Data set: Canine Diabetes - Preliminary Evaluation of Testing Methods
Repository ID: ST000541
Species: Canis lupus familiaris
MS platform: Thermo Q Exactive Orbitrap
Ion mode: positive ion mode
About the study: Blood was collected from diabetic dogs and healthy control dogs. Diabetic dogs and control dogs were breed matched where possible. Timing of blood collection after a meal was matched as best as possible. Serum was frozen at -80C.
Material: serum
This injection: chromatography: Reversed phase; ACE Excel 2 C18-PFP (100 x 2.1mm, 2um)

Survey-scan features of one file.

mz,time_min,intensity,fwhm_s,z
85.0759,6.86,8.0e4,50,-
108.5365,6.86,7.7e4,6,-
137.9871,6.87,8.3e4,80,-
122.0963,6.88,2.6e5,7,1
100.0288,6.89,3.6e5,113,-
210.1119,6.89,2.1e5,29,-
77.9986,6.89,1.7e5,56,-
146.0597,6.89,1.1e5,3,-
176.1278,6.89,8.4e4,3,-
129.0547,6.92,3.3e5,3,-
230.1385,6.92,1.1e5,3,-
137.0958,6.92,7.4e4,10,-
141.8066,6.94,2.1e5,12,3
173.1281,6.94,1.1e5,5,-
183.0988,6.95,6.8e5,3,-
212.2060,6.95,4.5e5,13,2
143.1064,6.95,4.2e5,3,-
165.0543,6.95,3.6e5,2,-
125.0960,6.95,1.2e5,3,-
123.0441,6.95,1.1e5,4,-
231.1333,6.96,4.6e5,3,-
311.1229,6.98,1.5e5,3,-
156.1016,6.98,9.7e4,4,-
224.1275,6.98,8.7e4,4,-
181.0715,6.99,3.7e5,2,-
83.5169,6.99,1.4e5,18,-
359.1915,6.99,1.1e5,4,-
160.0965,7.00,4.8e5,3,-
178.5731,7.00,1.5e5,3,-
178.1222,7.02,5.4e5,10,1
263.0842,7.02,2.2e5,3,-
77.9985,7.02,1.6e5,11,-
152.9468,7.02,1.1e5,79,-
144.1016,7.02,8.0e4,5,-
171.1124,7.03,2.7e5,3,-
134.0443,7.03,1.9e5,3,-
90.5068,7.03,1.0e5,12,-
143.0700,7.03,7.5e4,13,-
134.0361,7.04,5.7e5,3,-
312.1294,7.04,5.7e5,3,-
